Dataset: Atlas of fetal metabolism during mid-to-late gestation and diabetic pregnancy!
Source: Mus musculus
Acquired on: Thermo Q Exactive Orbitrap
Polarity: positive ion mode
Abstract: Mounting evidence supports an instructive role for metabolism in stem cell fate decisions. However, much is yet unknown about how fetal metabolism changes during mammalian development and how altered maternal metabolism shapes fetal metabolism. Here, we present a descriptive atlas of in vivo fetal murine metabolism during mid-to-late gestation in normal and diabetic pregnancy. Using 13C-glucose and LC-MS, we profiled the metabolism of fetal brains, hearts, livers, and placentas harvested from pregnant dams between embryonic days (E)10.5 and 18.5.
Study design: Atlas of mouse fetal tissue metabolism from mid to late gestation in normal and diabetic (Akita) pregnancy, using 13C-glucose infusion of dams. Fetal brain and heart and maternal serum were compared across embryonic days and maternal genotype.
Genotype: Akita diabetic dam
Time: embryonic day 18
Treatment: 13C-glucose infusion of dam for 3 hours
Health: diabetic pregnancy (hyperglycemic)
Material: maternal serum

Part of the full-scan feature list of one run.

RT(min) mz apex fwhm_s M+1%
2.32 192.1974 2.9e5 30 -
2.32 132.1016 1.9e5 49 -
2.32 282.2443 1.9e5 24 -
2.32 461.3352 1.5e5 18 -
2.32 282.3451 1.5e5 24 -
2.32 202.0524 1.3e5 40 -
2.32 183.1122 1.0e5 28 -
2.32 804.5493 6.5e4 34 -
2.37 218.1743 3.7e5 37 14
2.37 222.0518 3.4e5 37 -
2.37 245.0370 2.2e5 28 -
2.37 86.0604 1.7e5 34 -
2.37 400.2424 9.3e4 133 -
2.37 169.0966 7.7e4 34 -
2.37 298.0958 7.4e4 37 -
2.43 162.0577 3.5e5 47 -
2.43 155.0810 7.9e4 44 -
2.43 277.1175 7.9e4 44 -
2.43 283.2328 6.2e4 25 -
2.43 102.0914 5.4e4 41 -
2.48 436.1583 1.7e5 53 -
2.48 249.1137 6.4e4 44 -
2.48 246.1327 6.1e4 44 -
2.48 832.5811 4.5e4 34 -
2.53 404.3255 2.9e5 28 34
2.53 123.0694 2.4e5 28 -
2.53 609.3425 2.3e5 25 38
2.53 123.0395 2.0e5 15 -
2.53 136.0389 1.9e5 34 -
2.53 282.2197 1.3e5 22 -
2.53 154.0969 1.3e5 34 -
2.53 591.3613 1.2e5 46 -
2.53 177.0653 8.5e4 34 -
2.53 323.1089 7.1e4 28 -
2.53 202.2117 5.1e4 22 -
2.53 127.0499 5.1e4 31 -
2.59 154.0493 2.9e5 37 -
2.59 176.0370 2.2e5 66 -
2.59 124.0522 1.3e5 28 -
2.59 175.0473 1.1e5 31 -
2.59 153.0849 1.1e5 28 -
2.59 149.0457 6.7e4 44 -
2.59 402.3096 6.2e4 22 -
2.63 150.0578 4.0e5 38 -
2.63 130.0860 2.1e5 41 -
2.63 248.1101 1.6e5 50 -
2.63 434.3358 1.3e5 25 -
2.63 153.0149 1.2e5 34 -
2.63 199.1071 7.6e4 40 -
2.63 220.1359 6.5e4 47 -
2.63 123.0733 5.2e4 22 -
2.63 107.0703 5.0e4 28 -
2.63 207.1230 4.9e4 34 -
2.63 211.1072 4.4e4 37 -
2.63 269.0888 3.3e4 28 -
2.63 260.1482 3.3e4 28 -
2.68 188.0912 2.2e5 60 -
2.68 123.0711 1.7e5 28 -
2.68 159.1123 1.1e5 50 -
2.68 304.2985 1.0e5 41 -
2.68 282.3406 6.9e4 22 -
2.68 240.1415 6.1e4 126 -
2.68 159.0840 5.8e4 31 -
2.68 244.9966 5.2e4 44 -
2.68 184.0963 4.3e4 44 -
2.68 283.4096 4.2e4 22 -
2.68 154.0857 3.6e4 19 -
2.73 309.3249 3.5e5 47 21
2.73 144.0651 2.4e5 70 -
2.73 116.0705 1.7e5 69 -
2.73 271.0736 1.6e5 47 -
2.73 123.0918 1.5e5 34 -
2.73 123.0598 1.1e5 25 -
2.73 153.1156 8.9e4 31 -
2.73 150.0380 5.8e4 41 -
2.79 190.1067 3.9e5 144 10
2.79 147.0759 6.3e4 34 -
2.79 123.0361 4.2e4 13 -
2.84 139.0498 2.5e5 67 -
2.84 262.0230 2.1e5 47 -
2.84 123.0403 1.9e5 28 -
2.84 380.0853 1.7e5 53 -
2.84 130.0648 1.5e5 50 -
2.84 178.0527 1.5e5 56 -
2.84 231.1330 1.4e5 63 -
2.84 153.0446 1.1e5 37 -
2.84 206.0843 9.1e4 19 -
2.84 167.0731 6.7e4 41 -
2.84 118.1225 5.7e4 38 -
2.84 195.0760 5.5e4 41 -
2.84 170.0806 4.9e4 57 -
2.84 222.0791 4.2e4 31 -
2.84 185.0916 3.3e4 54 -
2.84 164.1276 3.2e4 32 -
2.84 232.1170 3.1e4 61 -
2.84 295.3097 3.1e4 28 -
2.89 232.1535 3.3e5 51 12
2.89 148.1327 3.1e5 41 -
2.89 142.0859 1.4e5 60 -
2.89 297.1432 1.1e5 66 -
